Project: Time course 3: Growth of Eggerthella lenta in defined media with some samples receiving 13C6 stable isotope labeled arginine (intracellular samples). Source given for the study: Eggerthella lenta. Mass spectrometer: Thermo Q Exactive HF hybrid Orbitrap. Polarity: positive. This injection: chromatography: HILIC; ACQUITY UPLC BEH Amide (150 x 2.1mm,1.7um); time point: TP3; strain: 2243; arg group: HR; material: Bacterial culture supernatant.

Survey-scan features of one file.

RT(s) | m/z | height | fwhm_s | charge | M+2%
402 | 210.112 | 1.2e5 | 3 | - | -
402 | 214.126 | 8.4e4 | 13 | - | -
402 | 214.046 | 5.4e4 | 5 | - | -
402 | 214.116 | 1.2e5 | 4 | - | -
403 | 60.045 | 2.1e5 | 32 | - | -
403 | 73.076 | 1.9e5 | 6 | - | -
403 | 214.053 | 8.6e4 | 4 | - | -
403 | 197.169 | 7.0e4 | 15 | - | -
403 | 188.074 | 6.4e4 | 4 | - | -
403 | 196.153 | 5.6e4 | 5 | - | -
403 | 214.049 | 5.4e4 | 15 | - | -
403 | 126.103 | 5.1e4 | 8 | - | -
403 | 128.118 | 2.6e5 | 27 | - | -
403 | 196.181 | 1.8e5 | 14 | - | -
403 | 214.142 | 1.1e5 | 5 | - | -
403 | 170.129 | 8.4e4 | 8 | - | -
403 | 214.129 | 8.2e4 | 4 | - | -
403 | 191.085 | 8.0e4 | 4 | - | -
403 | 184.933 | 7.9e4 | 6 | - | -
403 | 197.168 | 7.0e4 | 18 | - | -
403 | 198.196 | 6.5e4 | 4 | - | -
403 | 186.930 | 5.0e4 | 5 | - | -
404 | 150.125 | 1.8e5 | 3 | - | -
404 | 145.109 | 1.4e5 | 4 | - | -
404 | 214.119 | 9.3e4 | 12 | - | -
404 | 64.016 | 5.0e4 | 4 | - | -
404 | 316.176 | 4.9e4 | 3 | - | -
405 | 228.197 | 9.8e4 | 10 | - | -
405 | 78.042 | 5.6e4 | 7 | - | -
407 | 106.086 | 2.3e5 | 7 | - | -
407 | 130.065 | 1.0e5 | 8 | - | -
407 | 149.092 | 6.9e4 | 3 | - | -
407 | 77.039 | 6.7e5 | 13 | 1 | -
407 | 265.112 | 4.5e5 | 3 | - | -
407 | 112.896 | 4.2e5 | 4 | - | -
407 | 90.055 | 3.7e5 | 19 | - | -
407 | 146.060 | 2.2e5 | 3 | - | -
407 | 159.092 | 2.0e5 | 2 | - | -
407 | 95.049 | 1.8e5 | 48 | - | -
407 | 145.170 | 1.6e5 | 10 | - | -
407 | 73.076 | 1.5e5 | 19 | - | -
407 | 85.076 | 1.5e5 | 32 | - | -
407 | 144.081 | 1.4e5 | 3 | - | -
407 | 196.180 | 1.3e5 | 19 | - | -
407 | 132.081 | 9.1e4 | 3 | - | -
407 | 171.113 | 6.7e4 | 5 | - | -
407 | 117.139 | 6.6e4 | 13 | - | -
407 | 140.996 | 6.3e4 | 13 | - | -
407 | 170.060 | 5.3e4 | 2 | - | -
407 | 89.107 | 4.7e4 | 6 | - | -
407 | 196.152 | 4.5e4 | 9 | - | -
408 | 281.009 | 6.2e5 | 3 | - | -
408 | 114.893 | 1.2e5 | 2 | - | -
408 | 338.225 | 1.2e5 | 2 | - | -
408 | 283.007 | 8.5e4 | 2 | - | -
408 | 266.152 | 7.4e4 | 3 | - | -
408 | 214.211 | 4.6e4 | 18 | - | -
409 | 131.049 | 5.7e5 | 3 | 1 | -
409 | 149.060 | 4.9e5 | 3 | 1 | -
409 | 107.049 | 3.6e5 | 3 | - | -
409 | 167.083 | 3.2e5 | 2 | - | -
409 | 91.054 | 2.2e5 | 4 | - | -
409 | 105.045 | 1.6e5 | 37 | - | -
409 | 214.116 | 1.2e5 | 16 | - | -
409 | 121.078 | 9.5e4 | 4 | - | -
409 | 364.971 | 8.0e4 | 2 | - | -
409 | 213.975 | 5.2e4 | 7 | - | -
409 | 79.054 | 4.9e4 | 4 | - | -
409 | 325.960 | 6.3e5 | 3 | 1 | 27
409 | 409.921 | 4.1e5 | 3 | - | -
409 | 493.883 | 1.3e5 | 3 | - | -
409 | 411.919 | 1.2e5 | 3 | - | -
409 | 577.845 | 1.1e5 | 2 | - | -
409 | 379.169 | 9.1e4 | 3 | - | -
409 | 93.070 | 8.9e4 | 4 | - | -
409 | 60.499 | 7.4e4 | 3 | - | -
409 | 60.500 | 4.4e4 | 3 | - | -
410 | 214.035 | 1.9e5 | 15 | - | -
411 | 380.218 | 1.9e5 | 3 | - | -
411 | 215.104 | 9.0e4 | 5 | - | -
411 | 209.102 | 6.2e4 | 4 | - | -
411 | 418.174 | 4.6e4 | 4 | - | -
411 | 458.770 | 3.3e5 | 8 | - | -
411 | 374.809 | 2.6e5 | 9 | - | -
411 | 542.732 | 2.4e5 | 7 | - | -
411 | 203.224 | 2.0e5 | 9 | - | -
411 | 247.058 | 1.9e5 | 4 | - | -
411 | 460.769 | 1.4e5 | 8 | - | -
411 | 544.730 | 1.3e5 | 6 | - | -
411 | 626.693 | 1.2e5 | 7 | - | -
411 | 376.807 | 1.1e5 | 6 | - | -
411 | 201.089 | 1.1e5 | 8 | - | -
411 | 794.616 | 5.5e4 | 6 | - | -
412 | 234.126 | 7.0e5 | 6 | 1 | 8
412 | 236.141 | 2.3e5 | 6 | - | -
412 | 79.990 | 1.6e5 | 5 | - | -
412 | 63.010 | 9.0e4 | 6 | - | -
412 | 294.843 | 7.3e4 | 4 | - | -
412 | 63.011 | 5.9e4 | 6 | - | -
412 | 210.883 | 5.2e4 | 5 | - | -
412 | 796.614 | 5.2e4 | 5 | - | -
412 | 126.921 | 8.8e4 | 5 | - | -
412 | 710.655 | 7.1e4 | 6 | - | -
412 | 156.042 | 6.9e4 | 6 | - | -
412 | 197.069 | 6.0e4 | 7 | - | -
414 | 628.691 | 7.2e4 | 9 | - | -
414 | 214.109 | 3.0e5 | 11 | - | -
414 | 215.104 | 8.2e4 | 14 | - | -
414 | 78.042 | 4.3e4 | 5 | - | -
416 | 132.529 | 1.8e5 | 4 | - | -
416 | 131.677 | 1.6e5 | 4 | - | -
416 | 132.532 | 1.6e5 | 4 | - | -
416 | 131.675 | 1.4e5 | 6 | - | -
416 | 543.859 | 1.0e5 | 4 | - | -
416 | 459.898 | 1.0e5 | 4 | - | -
416 | 627.821 | 9.7e4 | 3 | - | -
416 | 86.322 | 6.5e4 | 3 | - | -
416 | 214.061 | 5.6e4 | 5 | - | -
417 | 345.184 | 5.8e5 | 4 | 1 | -
417 | 291.975 | 2.6e5 | 3 | - | -
417 | 280.819 | 1.7e5 | 5 | - | -
417 | 114.893 | 1.1e5 | 11 | - | -
417 | 232.027 | 1.0e5 | 4 | - | -
417 | 69.070 | 1.0e5 | 4 | - | -
417 | 282.816 | 9.8e4 | 4 | - | -
417 | 375.937 | 8.5e4 | 4 | - | -
417 | 173.128 | 8.0e4 | 5 | - | -
417 | 75.032 | 6.4e4 | 3 | - | -
417 | 112.896 | 3.4e5 | 11 | - | -
418 | 115.087 | 5.4e5 | 39 | - | -
418 | 88.076 | 3.5e5 | 8 | - | -
418 | 70.065 | 3.2e5 | 23 | - | -
418 | 120.103 | 2.9e5 | 14 | - | -
418 | 86.100 | 1.8e5 | 6 | - | -
419 | 176.092 | 1.1e5 | 3 | - | -
419 | 74.099 | 9.8e4 | 3 | - | -
420 | 74.060 | 1.4e5 | 36 | - | -
420 | 72.081 | 7.3e5 | 2 | - | -
420 | 214.070 | 3.0e5 | 10 | - | -
420 | 213.208 | 7.9e4 | 13 | - | -
420 | 196.153 | 5.6e4 | 8 | - | -
420 | 196.184 | 4.7e4 | 7 | - | -
420 | 353.944 | 4.4e4 | 7 | - | -
421 | 77.039 | 5.5e5 | 6 | - | -
421 | 203.224 | 8.0e4 | 7 | - | -
421 | 214.055 | 7.3e4 | 9 | - | -
421 | 214.119 | 6.0e4 | 7 | - | -
421 | 214.126 | 5.9e4 | 6 | - | -
421 | 140.996 | 4.9e4 | 20 | - | -
422 | 214.112 | 1.9e5 | 13 | - | -
422 | 214.971 | 1.2e5 | 9 | - | -
422 | 213.213 | 1.1e5 | 9 | - | -
422 | 215.105 | 9.7e4 | 8 | - | -
422 | 227.212 | 7.5e4 | 3 | - | -
422 | 214.122 | 6.4e4 | 21 | - | -
422 | 135.114 | 6.0e4 | 21 | - | -
423 | 214.064 | 6.5e4 | 4 | - | -
424 | 150.113 | 8.2e4 | 31 | - | -
424 | 268.855 | 8.1e4 | 6 | - | -
424 | 125.071 | 7.9e4 | 26 | - | -
424 | 60.056 | 7.5e4 | 9 | - | -
424 | 197.168 | 5.9e4 | 7 | - | -
424 | 118.068 | 5.3e4 | 3 | - | -
424 | 155.118 | 5.1e4 | 18 | - | -
424 | 148.112 | 4.7e4 | 29 | - | -
424 | 352.817 | 4.6e4 | 6 | - | -
424 | 196.180 | 1.2e5 | 18 | - | -
424 | 74.098 | 1.1e5 | 4 | - | -
424 | 139.915 | 6.2e4 | 10 | - | -
424 | 174.896 | 5.5e4 | 7 | - | -
426 | 182.082 | 8.9e4 | 4 | - | -
426 | 134.118 | 7.9e4 | 33 | - | -
427 | 269.983 | 2.6e5 | 5 | - | -
427 | 204.123 | 2.0e5 | 3 | - | -
427 | 113.107 | 1.8e5 | 7 | - | -
427 | 228.197 | 1.0e5 | 6 | - | -
427 | 192.040 | 7.1e4 | 3 | - | -
427 | 259.954 | 5.6e4 | 4 | - | -
427 | 207.142 | 5.5e4 | 4 | - | -
427 | 223.988 | 4.5e4 | 34 | - | -
427 | 400.070 | 4.4e4 | 2 | - | -
427 | 277.025 | 4.3e4 | 6 | - | -
428 | 232.027 | 3.4e5 | 5 | - | -
428 | 133.099 | 2.8e5 | 4 | 1 | -
428 | 137.119 | 2.2e5 | 3 | - | -
428 | 91.113 | 1.6e5 | 4 | - | -
428 | 198.177 | 1.6e5 | 18 | - | -
428 | 345.185 | 1.5e5 | 4 | 1 | -
428 | 254.009 | 1.1e5 | 6 | - | -
428 | 121.087 | 8.1e4 | 4 | - | -
428 | 273.054 | 6.9e4 | 4 | - | -
428 | 237.087 | 6.4e4 | 2 | - | -
428 | 363.121 | 4.9e4 | 2 | - | -
428 | 319.117 | 4.4e4 | 3 | - | -
428 | 130.087 | 4.7e5 | 5 | 1 | 10
428 | 214.031 | 2.6e5 | 17 | - | -
428 | 138.122 | 2.1e5 | 4 | - | -
428 | 139.119 | 1.2e5 | 4 | - | -
428 | 448.211 | 7.1e4 | 4 | - | -
428 | 214.057 | 4.9e4 | 10 | - | -
428 | 196.119 | 4.5e4 | 23 | - | -
429 | 69.070 | 7.0e5 | 5 | - | -
429 | 221.093 | 1.5e5 | 3 | - | -
429 | 119.100 | 3.3e5 | 3 | - | -
429 | 102.093 | 1.4e5 | 2 | - | -
429 | 220.028 | 1.2e5 | 2 | - | -
429 | 121.100 | 7.5e4 | 2 | - | -
429 | 62.060 | 7.0e4 | 4 | - | -
430 | 70.065 | 3.3e5 | 10 | - | -
430 | 142.086 | 2.5e5 | 26 | - | -
430 | 88.076 | 2.0e5 | 13 | - | -
430 | 114.066 | 2.0e5 | 50 | - | -
430 | 100.112 | 1.8e5 | 78 | - | -
430 | 237.176 | 1.6e5 | 2 | - | -
430 | 73.076 | 1.1e5 | 7 | - | -
430 | 101.107 | 9.4e4 | 11 | - | -
430 | 97.076 | 7.1e4 | 6 | - | -
430 | 90.091 | 4.5e4 | 35 | - | -
431 | 214.064 | 1.2e5 | 4 | - | -
431 | 197.168 | 6.6e4 | 6 | - | -
431 | 214.134 | 5.6e4 | 18 | - | -
431 | 157.134 | 5.4e4 | 25 | - | -
431 | 214.053 | 5.2e4 | 9 | - | -
431 | 128.082 | 4.4e4 | 22 | - | -
431 | 214.119 | 7.8e4 | 6 | - | -
432 | 115.087 | 7.2e5 | 6 | - | -
432 | 62.060 | 2.8e5 | 3 | - | -
432 | 214.035 | 2.2e5 | 3 | - | -
432 | 75.100 | 2.1e5 | 5 | - | -
432 | 214.060 | 7.7e4 | 12 | - | -
432 | 214.050 | 5.5e4 | 12 | - | -
432 | 170.160 | 4.9e4 | 3 | - | -
433 | 77.039 | 5.8e5 | 3 | 1 | -
433 | 74.098 | 9.2e4 | 11 | - | -
433 | 130.159 | 4.9e4 | 26 | - | -
433 | 118.068 | 4.5e4 | 12 | - | -
433 | 106.086 | 3.3e5 | 19 | - | -
433 | 214.067 | 1.9e5 | 12 | - | -
433 | 159.969 | 1.0e5 | 20 | - | -
433 | 97.969 | 9.5e4 | 18 | - | -
433 | 184.985 | 9.4e4 | 12 | - | -
433 | 172.957 | 7.5e4 | 11 | - | -
433 | 131.930 | 5.9e4 | 6 | - | -
433 | 139.050 | 5.3e4 | 37 | - | -
433 | 197.168 | 4.7e4 | 13 | - | -
433 | 287.889 | 4.5e4 | 9 | - | -
433 | 118.069 | 4.3e4 | 14 | - | -
434 | 115.123 | 7.3e4 | 22 | - | -
434 | 231.103 | 6.5e4 | 23 | - | -
434 | 213.207 | 6.1e4 | 9 | - | -
434 | 103.956 | 5.3e4 | 12 | - | -
434 | 214.978 | 5.2e4 | 6 | - | -
434 | 119.086 | 5.2e4 | 18 | - | -
434 | 138.996 | 4.5e4 | 14 | - | -
435 | 138.103 | 8.7e4 | 3 | - | -
435 | 196.162 | 1.7e5 | 10 | - | -
435 | 263.182 | 6.4e4 | 3 | - | -
435 | 121.966 | 4.5e4 | 9 | - | -
435 | 196.120 | 4.3e4 | 12 | - | -
436 | 70.065 | 2.8e5 | 12 | - | -
436 | 146.981 | 2.6e5 | 10 | - | -
436 | 73.076 | 1.0e5 | 9 | - | -
437 | 187.058 | 1.8e5 | 4 | - | -
437 | 203.032 | 7.3e4 | 3 | - | -
437 | 208.167 | 6.7e4 | 5 | - | -
438 | 214.119 | 7.3e4 | 7 | - | -
439 | 153.102 | 3.1e5 | 7 | 1 | -
439 | 196.180 | 7.2e4 | 5 | - | -
439 | 198.177 | 1.3e5 | 3 | - | -
439 | 104.053 | 9.6e4 | 4 | - | -
440 | 74.099 | 5.8e4 | 11 | - | -
441 | 239.954 | 6.5e4 | 4 | - | -
441 | 209.997 | 6.0e4 | 5 | - | -
441 | 273.073 | 5.7e4 | 4 | - | -
441 | 355.029 | 4.5e4 | 4 | - | -
441 | 261.936 | 4.4e4 | 4 | - | -
441 | 353.029 | 1.7e5 | 3 | - | -
441 | 214.029 | 1.3e5 | 5 | - | -
441 | 245.005 | 1.1e5 | 5 | - | -
441 | 375.011 | 1.0e5 | 3 | - | -
441 | 61.011 | 7.9e4 | 3 | - | -
441 | 87.026 | 7.5e4 | 3 | - | -
441 | 214.060 | 5.9e4 | 7 | - | -
441 | 352.022 | 5.6e4 | 4 | - | -
441 | 377.012 | 5.6e4 | 2 | - | -
441 | 248.975 | 5.2e4 | 5 | - | -
442 | 102.055 | 2.0e5 | 4 | - | -
442 | 151.058 | 1.4e5 | 3 | - | -
442 | 138.114 | 6.0e4 | 4 | - | -
442 | 90.055 | 1.9e5 | 4 | - | -
442 | 88.076 | 1.8e5 | 6 | - | -
442 | 122.081 | 1.7e5 | 8 | - | -
442 | 194.023 | 1.6e5 | 5 | - | -
442 | 271.966 | 1.4e5 | 5 | - | -
442 | 249.983 | 1.0e5 | 5 | - | -
442 | 196.180 | 9.5e4 | 10 | - | -
442 | 215.105 | 7.0e4 | 10 | - | -
442 | 251.984 | 4.7e4 | 5 | - | -
442 | 196.155 | 4.4e4 | 9 | - | -
442 | 140.996 | 4.4e4 | 13 | - | -
443 | 161.111 | 5.3e5 | 3 | - | -
443 | 214.064 | 1.3e5 | 3 | - | -
443 | 214.035 | 1.2e5 | 8 | - | -
443 | 163.112 | 7.8e4 | 2 | - | -
445 | 60.045 | 1.5e5 | 6 | - | -
445 | 198.177 | 1.3e5 | 15 | - | -
445 | 64.016 | 9.7e4 | 8 | - | -
445 | 214.061 | 8.8e4 | 2 | - | -
445 | 172.957 | 6.7e4 | 10 | - | -
445 | 231.103 | 6.0e4 | 13 | - | -
445 | 162.097 | 4.4e4 | 3 | - | -
446 | 90.055 | 2.0e5 | 5 | - | -
446 | 88.076 | 1.7e5 | 3 | - | -
446 | 184.985 | 8.2e4 | 14 | - | -
446 | 127.087 | 5.1e4 | 30 | - | -
446 | 213.207 | 4.4e4 | 3 | - | -
446 | 182.082 | 4.3e4 | 4 | - | -
447 | 210.125 | 5.0e4 | 3 | - | -
448 | 144.982 | 5.1e5 | 12 | 1 | -
448 | 132.107 | 4.6e4 | 4 | - | -
448 | 84.081 | 1.5e5 | 5 | - | -
448 | 195.121 | 4.6e4 | 15 | - | -
449 | 122.064 | 1.1e5 | 3 | - | -
450 | 105.037 | 5.6e4 | 3 | - | -
450 | 70.065 | 3.4e5 | 8 | - | -
450 | 214.067 | 2.1e5 | 7 | - | -
451 | 77.039 | 5.0e5 | 13 | 1 | -
451 | 89.071 | 5.1e4 | 18 | - | -
451 | 215.081 | 4.7e4 | 4 | - | -
452 | 194.118 | 3.0e5 | 35 | - | -
452 | 142.948 | 6.6e4 | 17 | - | -
452 | 151.109 | 5.3e5 | 4 | - | -
452 | 124.087 | 1.9e5 | 5 | 1 | -
452 | 196.156 | 4.9e4 | 4 | - | -
453 | 214.057 | 5.3e4 | 5 | - | -
454 | 214.030 | 1.7e5 | 8 | - | -
454 | 214.119 | 6.9e4 | 7 | - | -
454 | 115.087 | 6.3e5 | 3 | - | -
454 | 105.070 | 1.3e5 | 55 | - | -
454 | 132.104 | 5.5e4 | 4 | - | -
455 | 196.180 | 7.4e4 | 6 | - | -
455 | 107.967 | 5.5e4 | 3 | - | -
455 | 304.894 | 4.8e4 | 13 | - | -
456 | 64.016 | 1.8e5 | 3 | - | -
456 | 164.930 | 4.6e4 | 7 | - | -
457 | 132.113 | 3.6e5 | 3 | - | -
457 | 137.130 | 2.4e5 | 3 | - | -
457 | 214.030 | 1.7e5 | 5 | - | -
457 | 116.093 | 1.5e5 | 3 | - | -
457 | 133.117 | 1.0e5 | 3 | - | -
457 | 98.060 | 1.0e5 | 7 | - | -
457 | 154.095 | 8.0e4 | 3 | - | -
458 | 236.108 | 1.3e5 | 9 | - | -
458 | 294.033 | 5.2e4 | 6 | - | -
458 | 226.045 | 3.4e5 | 6 | - | -
458 | 430.008 | 5.2e4 | 4 | - | -
459 | 136.076 | 2.5e5 | 17 | - | -
459 | 362.020 | 1.5e5 | 5 | - | -
459 | 157.098 | 7.5e4 | 10 | - | -
459 | 634.877 | 6.6e4 | 4 | - | -
460 | 362.927 | 4.4e5 | 5 | - | -
460 | 430.914 | 3.2e5 | 5 | - | -
460 | 246.116 | 2.9e5 | 7 | - | -
460 | 498.902 | 1.8e5 | 4 | - | -
460 | 207.107 | 1.7e5 | 7 | - | -
460 | 165.055 | 1.3e5 | 6 | - | -
460 | 196.180 | 8.5e4 | 4 | - | -
460 | 220.168 | 7.0e4 | 7 | - | -
460 | 170.081 | 5.6e4 | 9 | - | -
460 | 702.864 | 5.5e4 | 3 | - | -
460 | 223.130 | 4.8e4 | 7 | - | -
460 | 64.016 | 6.5e5 | 6 | - | -
460 | 116.062 | 3.9e5 | 6 | - | -
460 | 298.025 | 3.1e5 | 6 | - | -
460 | 294.939 | 2.9e5 | 5 | - | -
460 | 218.152 | 1.9e5 | 5 | - | -
460 | 116.425 | 1.5e5 | 7 | - | -
460 | 115.718 | 1.5e5 | 5 | - | -
460 | 566.890 | 1.3e5 | 4 | - | -
460 | 213.208 | 1.0e5 | 13 | - | -
460 | 214.055 | 6.2e4 | 8 | - | -
460 | 268.098 | 6.0e4 | 5 | - | -
460 | 185.115 | 5.7e4 | 7 | - | -
460 | 126.055 | 5.4e4 | 24 | - | -
460 | 140.068 | 4.4e4 | 7 | - | -
461 | 116.079 | 5.8e5 | 5 | - | -
461 | 363.997 | 2.5e5 | 6 | - | -
461 | 165.132 | 2.0e5 | 7 | - | -
461 | 434.000 | 1.3e5 | 4 | - | -
461 | 501.988 | 1.2e5 | 5 | - | -
461 | 503.058 | 7.9e4 | 5 | - | -
461 | 190.090 | 7.4e4 | 6 | - | -
461 | 567.960 | 6.7e4 | 7 | - | -
461 | 569.976 | 5.1e4 | 6 | - | -
462 | 224.134 | 2.3e5 | 7 | - | -
462 | 431.985 | 1.8e5 | 6 | - | -
462 | 230.038 | 1.5e5 | 5 | - | -
462 | 198.177 | 1.4e5 | 10 | - | -
462 | 499.972 | 1.2e5 | 5 | - | -
462 | 189.087 | 9.8e4 | 8 | - | -
